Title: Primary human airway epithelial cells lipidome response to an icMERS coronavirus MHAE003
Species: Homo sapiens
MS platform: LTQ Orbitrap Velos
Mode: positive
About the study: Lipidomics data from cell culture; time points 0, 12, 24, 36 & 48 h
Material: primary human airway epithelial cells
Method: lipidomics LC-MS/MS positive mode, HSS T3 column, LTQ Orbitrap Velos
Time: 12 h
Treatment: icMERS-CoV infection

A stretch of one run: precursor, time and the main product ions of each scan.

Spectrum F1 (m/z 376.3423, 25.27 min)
97.1243=5
99.1317=3
111.1140=3
113.0957=39
127.1245=3
131.0822=100
153.1985=3
293.3213=10
295.3270=2
359.3539=9

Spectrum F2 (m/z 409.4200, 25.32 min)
137.1484=16
149.1814=45
163.2031=20
231.2529=17
233.2910=15
287.3432=100
295.3408=16
325.2348=18
350.7349=16
353.3897=81

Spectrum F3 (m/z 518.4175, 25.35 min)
138.1353=6
149.1069=10
406.4536=100
407.2135=4
458.5149=13
462.5201=4
473.4282=5
483.5624=4
500.5965=15
501.5185=15

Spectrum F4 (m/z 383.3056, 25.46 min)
225.2625=5
257.2867=6
261.2931=9
267.3173=6
281.3082=3
309.3509=12
321.3446=6
327.3148=100
328.2313=4
337.3805=3

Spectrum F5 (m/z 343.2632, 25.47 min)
189.1424=12
217.1551=100
217.7605=10
231.1801=3
259.2719=2
269.3079=2
285.3261=2
287.2345=75
312.3674=6
325.3577=20

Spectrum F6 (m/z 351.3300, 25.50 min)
109.0893=16
123.1238=13
165.1830=10
191.2238=11
207.2265=12
239.2782=48
293.3516=100
294.0052=9
295.2704=11
305.3461=10

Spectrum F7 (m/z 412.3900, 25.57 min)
231.2785=11
291.2555=9
300.3601=9
339.4121=7
356.3813=61
357.3444=100
367.3072=36
394.4861=23
395.4565=71
396.4217=12

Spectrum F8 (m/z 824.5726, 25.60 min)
171.1584=22
199.2223=4
227.2238=100
227.8597=14
431.4182=5
475.4295=3
487.4821=6
531.5679=3
806.9242=7
807.7897=63

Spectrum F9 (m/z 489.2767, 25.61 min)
359.2940=6
415.3507=13
433.3640=100
434.1972=3
471.4680=24

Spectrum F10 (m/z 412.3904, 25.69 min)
140.1140=5
327.3309=4
352.4331=13
356.3861=89
357.3560=13
376.4525=10
380.3892=6
384.4755=8
394.4633=100
395.4415=36

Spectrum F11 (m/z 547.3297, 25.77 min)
487.5033=23
488.5097=14
489.4536=23
490.5586=21
491.4833=12
503.5359=9
511.4153=10
528.6466=34
529.5889=100
530.5707=17

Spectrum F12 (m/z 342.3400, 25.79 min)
268.2716=3
282.3157=7
312.3261=13
324.3260=100
342.3365=52

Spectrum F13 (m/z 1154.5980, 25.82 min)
406.8285=14
699.8176=14
745.8315=14
1014.0986=28
1027.0862=23
1089.4590=16
1112.0771=16
1119.2166=15
1136.9110=14
1137.9523=100

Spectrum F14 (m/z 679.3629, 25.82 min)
184.0731=100
185.0769=7
647.4958=3

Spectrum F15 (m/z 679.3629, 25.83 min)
184.0975=100
566.5562=10
567.5642=29
619.7639=13
621.5971=14
623.6039=24
647.7255=19
660.7538=15
661.6725=53
662.6358=19

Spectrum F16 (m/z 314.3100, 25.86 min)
95.1186=14
297.0673=100

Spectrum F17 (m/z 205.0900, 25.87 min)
107.1450=10
121.1246=20
123.1671=7
135.1373=100
147.1412=6
149.1181=46
150.0356=6
163.1103=68
187.2281=21
188.2034=9

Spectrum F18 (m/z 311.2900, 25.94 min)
95.1208=29
111.1447=32
123.1606=34
135.0783=20
139.1022=13
163.0403=32
185.1675=11
197.2236=13
255.2854=100
276.2081=16

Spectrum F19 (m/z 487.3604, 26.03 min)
360.3952=41
361.3538=24
427.5127=11
429.4738=17
430.5091=12
431.4181=31
451.5344=14
468.5676=37
469.5368=100
470.3790=15

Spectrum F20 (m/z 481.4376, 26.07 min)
229.2743=5
379.4529=5
421.5043=13
424.4281=6
425.4196=34
434.5211=5
435.5122=9
445.5070=14
462.5359=38
463.5155=100

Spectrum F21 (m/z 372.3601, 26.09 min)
216.2327=6
288.0597=8
294.8103=5
313.3652=7
315.3938=7
316.3639=30
331.3205=7
354.4331=100
355.4054=31
356.1779=32

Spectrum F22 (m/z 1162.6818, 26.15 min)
885.7924=55
953.7189=37
999.7550=39
1010.1776=47
1051.3928=52
1065.7634=47
1101.0001=34
1146.0107=82
1146.8400=100
1152.9180=39

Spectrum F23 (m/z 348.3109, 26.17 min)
149.1311=31
163.1686=32
205.2591=47
223.1996=48
233.2325=34
237.2615=59
265.3331=90
279.3239=100
291.3063=52
293.3318=79

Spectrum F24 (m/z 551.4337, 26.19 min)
295.2488=100
295.8851=7
313.2059=3
493.5495=2
532.6309=6
533.5595=14

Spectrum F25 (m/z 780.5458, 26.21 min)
171.1927=70
431.4161=8
487.4897=9
531.5882=4
667.7502=3
668.7286=4
721.7153=26
761.8464=5
762.8419=21
763.7365=100

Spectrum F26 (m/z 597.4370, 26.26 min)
537.7183=3
539.4819=5
541.4079=3
578.6408=5
579.6834=14
580.6309=100
581.6473=2

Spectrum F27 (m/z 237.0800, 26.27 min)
116.9681=93
134.9786=11
152.9891=3
195.0360=100
237.0837=5

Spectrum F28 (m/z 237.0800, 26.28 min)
140.1827=6
177.1857=4
180.1735=4
195.0976=100
195.7739=15
219.2567=13
220.2546=3

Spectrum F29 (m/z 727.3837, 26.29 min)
543.7073=10
544.7167=9
615.6946=11
628.7892=14
667.6742=100
668.6539=50
669.6935=41
691.7543=8
708.7716=15
709.7352=45

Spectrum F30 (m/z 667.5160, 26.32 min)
100.1118=3
140.1429=4
184.0734=3
376.2612=10
440.2897=5
496.3528=78
524.3495=21
543.4008=3
580.4102=100
667.5250=11

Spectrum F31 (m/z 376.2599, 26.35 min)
292.3456=5
293.2510=21
302.3232=12
319.3840=9
341.4125=5
348.4319=5
357.3734=20
358.3867=75
359.4210=15
360.4259=100

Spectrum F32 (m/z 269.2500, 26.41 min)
57.9850=37
74.0962=85
106.0088=36
115.1112=98
120.8603=77
142.0674=36
170.8617=78
208.9654=34
223.0494=100
252.9043=90

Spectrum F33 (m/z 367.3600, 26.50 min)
109.1270=13
111.1447=13
123.1530=60
137.1590=18
151.1658=11
165.1999=12
205.2457=11
307.3689=8
311.3164=49
349.4004=100

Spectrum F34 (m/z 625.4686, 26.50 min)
375.2514=2
376.2593=11
412.2957=2
440.2906=9
496.3525=80
524.3478=21
580.4103=100

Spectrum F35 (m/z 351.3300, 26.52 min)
109.1483=9
123.1086=8
151.1715=6
165.1728=6
179.2059=4
193.2450=6
207.2587=7
267.2969=7
295.3129=8
333.4084=100

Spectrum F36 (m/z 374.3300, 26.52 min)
146.1176=3
288.1672=1
302.2843=1
318.2796=1
344.3307=1
359.3062=36
374.3297=100

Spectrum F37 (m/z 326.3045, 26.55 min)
95.0856=38
97.1013=26
109.1013=42
111.1170=11
123.1169=19
249.2572=11
267.2682=87
298.3106=53
308.2948=14
326.3088=100

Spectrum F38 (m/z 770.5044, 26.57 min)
293.1861=13
376.2598=100
382.2126=14
465.2855=18
466.2699=92
483.2961=31
549.3433=21
567.3538=35
668.4387=12
770.5058=44

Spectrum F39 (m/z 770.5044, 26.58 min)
293.2413=4
376.3853=69
465.4401=12
466.3998=100
483.4424=3
549.5034=19
567.5106=88
568.4481=3
668.6014=89
752.7534=6

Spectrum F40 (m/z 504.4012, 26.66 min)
361.3492=15
364.4271=18
377.3293=69
378.2851=48
392.4231=100
444.5197=17
459.5155=20
485.5940=19
486.5896=42
487.5065=78

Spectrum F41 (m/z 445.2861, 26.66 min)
225.1272=3
333.1615=3
389.2244=100
445.2868=46

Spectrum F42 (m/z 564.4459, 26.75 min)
123.1176=2
133.0860=4
134.0899=2
140.1434=11
309.2789=56
310.2823=100
375.3239=2
453.3360=2

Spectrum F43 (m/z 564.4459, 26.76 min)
546.8401=5
547.7076=43
548.6328=100
549.4202=3

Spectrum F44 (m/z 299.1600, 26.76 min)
121.0285=5
149.0597=100
240.2319=2
299.1636=3

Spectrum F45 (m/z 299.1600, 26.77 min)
149.1548=97
243.2049=100
243.9539=10
281.2236=4

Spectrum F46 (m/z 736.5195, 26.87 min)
171.2078=58
431.5051=4
487.5702=6
581.6214=2
623.7312=2
624.7460=3
676.8224=2
718.0568=4
718.9462=18
719.7047=100

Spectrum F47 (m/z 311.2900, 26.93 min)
97.0742=13
109.1274=13
149.1540=22
151.1420=12
165.1992=10
177.1893=10
191.1691=37
235.2616=10
255.3185=14
293.3460=100

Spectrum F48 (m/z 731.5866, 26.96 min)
466.4874=4
533.5941=13
576.6610=2
577.6575=4
578.6665=3
618.7524=16
619.6499=100
620.3333=6
644.7682=2
645.7127=11

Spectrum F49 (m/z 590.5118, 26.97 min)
156.1384=1
211.1301=4
323.2556=7
366.2616=11
405.3213=2
435.3806=16
461.3963=1
478.3862=30
517.4464=14
590.5120=100

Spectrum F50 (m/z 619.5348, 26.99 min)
156.1386=1
240.1571=1
352.2823=2
394.2803=8
395.2838=10
464.4070=11
506.4059=2
507.4105=12
533.4050=2
619.5379=100

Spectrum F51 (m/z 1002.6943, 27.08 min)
311.3823=51
443.4798=3
675.6643=4
941.8282=3
985.2511=13
985.9438=100

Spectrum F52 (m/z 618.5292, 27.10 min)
351.3860=5
394.3940=11
463.5367=15
464.5356=7
506.5680=100
600.7165=3

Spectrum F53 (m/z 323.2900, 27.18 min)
123.1189=100
137.1738=56
139.0781=31
141.1405=22
151.1388=55
155.1825=31
165.1711=93
211.2352=38
266.8885=45
306.3181=85

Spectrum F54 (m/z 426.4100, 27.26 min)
156.1714=30
331.3598=37
342.3958=25
365.6955=23
379.6649=23
382.6871=31
392.6855=66
396.7256=32
398.7113=33
407.6613=100

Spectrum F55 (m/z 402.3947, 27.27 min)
296.3310=5
300.3259=9
312.2979=7
316.2630=2
317.2223=1
331.2387=2
344.3311=3
346.2451=1
384.3574=2
402.3943=100

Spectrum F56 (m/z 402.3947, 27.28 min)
204.2027=8
220.2792=7
248.3032=5
314.2789=4
317.3892=17
331.3635=23
346.3969=40
371.6508=6
384.4752=100
385.4748=53

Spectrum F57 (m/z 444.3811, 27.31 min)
109.1010=26
145.0862=29
149.0605=36
244.1312=34
296.3267=37
297.3326=51
311.2955=46
372.2989=67
388.2074=46
426.3410=100

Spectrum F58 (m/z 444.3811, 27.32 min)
223.2646=11
304.7513=8
332.3489=11
370.4169=12
383.6671=9
385.3622=7
398.3884=14
409.4749=10
427.4879=100
435.1371=8

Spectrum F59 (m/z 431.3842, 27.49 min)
131.1106=3
191.2078=5
242.8492=4
244.2292=100
245.3065=10
321.1872=2
385.8129=5

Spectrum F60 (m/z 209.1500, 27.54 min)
81.1036=6
97.1217=3
127.1058=3
131.1465=5
149.1497=16
166.1710=5
173.1894=67
174.0310=3
191.1927=100
192.1500=14

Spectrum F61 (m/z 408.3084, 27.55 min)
220.1960=15
221.2487=76
222.2080=22
249.2713=31
250.2904=100
266.2773=71
362.4232=61
389.4645=17
391.4742=35
406.4291=27

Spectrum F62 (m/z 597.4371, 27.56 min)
485.7523=4
509.6956=4
534.6257=6
537.6844=4
539.6579=6
541.5020=12
572.8279=3
578.8458=4
579.6859=31
580.6499=100

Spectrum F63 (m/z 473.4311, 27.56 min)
123.1397=6
173.2146=6
342.3759=7
347.4031=4
361.4320=8
371.6516=4
417.3854=100
418.3615=6
441.6802=5
456.5077=28

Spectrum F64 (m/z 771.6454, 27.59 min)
294.3392=32
519.6129=26
632.7141=19
645.3233=22
659.7526=100
660.8181=20
697.8403=32
711.8149=24
753.8853=78
754.8340=20

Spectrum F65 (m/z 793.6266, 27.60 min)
580.8228=18
581.7141=24
608.6629=25
681.7715=13
719.7704=16
733.9080=32
735.8196=31
761.7299=26
775.9053=100
776.9098=12

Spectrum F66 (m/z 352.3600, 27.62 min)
111.1101=16
124.9998=13
142.1776=93
142.8350=9
170.2079=33
184.2151=40
198.2524=58
212.2677=75
254.3180=100
268.9489=10

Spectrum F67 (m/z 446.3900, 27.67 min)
95.0862=62
109.1011=76
123.1169=87
125.9138=54
176.9938=53
346.2453=100
360.0327=51
390.2063=65
428.3488=67
428.4000=90

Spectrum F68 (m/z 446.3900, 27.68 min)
324.3772=8
334.3907=5
346.4156=10
373.3974=11
390.4197=26
401.4784=9
427.6942=24
428.5019=100
429.3634=66
430.2296=61

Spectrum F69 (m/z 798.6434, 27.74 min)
614.7716=25
657.9041=20
686.7972=59
713.6689=17
738.9390=28
739.8154=27
740.8489=39
766.9930=18
780.8385=100
781.8757=67

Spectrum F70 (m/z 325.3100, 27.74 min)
95.0857=54
97.1013=41
109.1012=60
111.1170=25
121.1012=25
123.1169=58
129.0910=36
137.1325=32
269.1526=23
325.3070=100

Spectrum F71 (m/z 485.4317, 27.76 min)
173.1565=10
228.2853=11
244.1320=34
427.5126=12
428.7290=11
429.4073=31
440.5246=11
466.5579=24
467.5269=100
468.4867=14

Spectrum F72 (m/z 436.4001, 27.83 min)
313.3462=6
314.3745=11
380.4235=5
391.4662=100
392.4375=3
417.6558=8
419.4792=3

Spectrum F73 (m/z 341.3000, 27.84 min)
85.1124=100
123.1293=3
139.1300=3
203.1716=2
211.2517=4
215.0689=6
225.2691=3
285.1509=16
295.2749=3
331.9303=3

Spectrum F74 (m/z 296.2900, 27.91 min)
71.1050=15
97.1106=44
111.1066=44
156.0697=27
199.2308=7
212.2714=100
213.1208=15
227.1979=7
240.9864=7
278.3025=47

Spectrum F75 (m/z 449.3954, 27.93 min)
225.1761=9
239.2606=5
327.3396=4
337.3745=100
351.4246=25
389.4107=6
391.4635=16
393.3798=10
431.4995=86
432.4449=8

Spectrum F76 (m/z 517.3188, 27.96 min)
377.4105=21
391.3631=15
457.4892=9
459.6673=11
461.4642=34
471.5433=9
475.5475=9
481.6560=7
498.5609=20
499.5517=100

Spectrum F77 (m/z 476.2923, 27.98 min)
363.3190=5
364.4360=11
419.4390=5
420.3794=8
441.4381=12
459.5026=100

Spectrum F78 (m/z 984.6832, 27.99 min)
199.2341=47
331.3592=13
359.3602=14
487.5906=10
503.4374=9
531.5344=8
871.9880=11
949.9213=8
967.0306=18
967.9307=100

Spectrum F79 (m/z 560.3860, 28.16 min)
419.4533=61
448.5234=64
459.5277=19
460.5089=20
502.6766=17
503.6599=19
504.4646=24
541.5966=54
542.6774=100
543.6370=42

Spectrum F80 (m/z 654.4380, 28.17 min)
195.1426=8
196.2201=100
196.9335=5
582.7269=10
591.7403=4
594.6404=5
595.6536=6
596.7505=5
636.6865=12
637.5972=22

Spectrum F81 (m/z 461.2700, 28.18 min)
403.4610=13
404.4264=79
405.3883=100
406.1382=10

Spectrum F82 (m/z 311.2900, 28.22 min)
135.1409=40
137.1729=34
139.1740=48
149.1854=99
167.1844=100
199.2514=30
255.3066=94
264.1238=29
292.7180=53

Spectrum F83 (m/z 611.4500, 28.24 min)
149.0451=11
199.1329=16
213.1485=14
221.0842=20
239.0945=11
299.0617=13
300.0629=11
309.2786=37
355.0699=61
356.0703=100

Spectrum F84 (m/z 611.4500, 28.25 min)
355.2100=23
356.2037=33
553.6840=7
571.0842=3
579.6560=3
586.9827=8
592.7782=4
593.8056=14
594.6218=100
595.4936=6

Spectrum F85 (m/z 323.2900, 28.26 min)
95.1238=28
97.1205=32
113.1486=26
149.0929=28
155.1026=37
181.2001=25
183.1935=31
197.2505=65
235.2560=30
239.2600=100

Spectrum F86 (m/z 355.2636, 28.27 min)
103.0789=3
109.1450=3
115.1073=10
243.2530=3
253.2726=9
269.3007=16
299.3064=100
300.0471=10

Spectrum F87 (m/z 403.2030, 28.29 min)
149.1661=2
235.2725=2
291.2507=6
347.2813=100
348.1847=4

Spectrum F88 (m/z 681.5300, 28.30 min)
127.1420=3
133.0859=31
177.1126=12
184.0740=4
255.1201=6
336.7054=3
376.2610=5
510.3688=30
594.4255=100
681.5319=25

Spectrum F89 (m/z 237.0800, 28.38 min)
116.9682=53
134.9787=8
152.9893=2
195.0361=100
237.0834=13

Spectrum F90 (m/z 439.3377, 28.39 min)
309.3412=6
337.4044=12
355.3678=6
379.4194=17
380.3829=8
381.4138=11
383.3488=42
391.4756=7
393.4549=7
421.5091=100

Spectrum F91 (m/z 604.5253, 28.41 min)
140.1070=1
225.1459=5
337.2714=10
379.2692=8
380.2763=13
449.3964=19
450.4001=4
491.3941=13
492.4015=34
604.5272=100

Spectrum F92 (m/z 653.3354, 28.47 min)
199.2253=9
227.2703=13
367.3515=5
447.3373=7
582.1221=8
594.6399=24
595.6601=11
597.4849=100
621.5886=8
635.6741=9

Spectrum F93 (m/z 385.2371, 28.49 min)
217.1446=14
231.2560=9
245.2348=7
273.3160=8
301.2776=7
315.2673=28
329.3024=33
357.3730=10
367.4283=100
368.3597=10

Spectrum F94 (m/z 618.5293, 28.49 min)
156.1383=10
351.2738=14
352.2791=15
463.3989=33
464.4034=83
465.4098=37
490.4193=7
506.4053=37
507.4085=88
618.5320=100

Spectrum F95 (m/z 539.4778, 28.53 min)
451.4660=10
479.4514=32
481.5325=16
483.4604=15
493.5831=12
506.1460=23
507.4084=16
520.7039=16
521.5655=83
522.3619=100

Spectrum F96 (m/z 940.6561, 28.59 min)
199.2491=83
331.3129=8
340.1636=12
359.3688=5
459.3988=10
487.4482=5
503.6031=6
566.3201=100
584.2723=9
923.7427=77

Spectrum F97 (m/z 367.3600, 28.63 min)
97.1260=35
109.1068=79
123.1384=89
125.1529=48
137.1293=48
151.1592=100
179.2256=46
193.2437=66
225.2529=42
311.3754=44

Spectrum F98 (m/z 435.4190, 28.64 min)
109.1410=100
123.1346=62
137.1764=44
165.2118=38
191.2200=37
275.3467=52
323.2315=36
379.4572=80
416.7519=44
418.4676=71

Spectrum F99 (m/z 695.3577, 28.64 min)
102.1278=100
481.2496=7
499.2610=11
537.3121=13
555.3231=16
583.3173=5
593.3745=10
595.4297=3
611.3852=8
639.3803=12

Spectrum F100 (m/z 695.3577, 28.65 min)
537.4915=24
593.5538=74
594.6055=39
595.5851=27
621.3918=11
635.7825=12
637.6718=11
639.5469=100
676.8189=9
677.6547=52
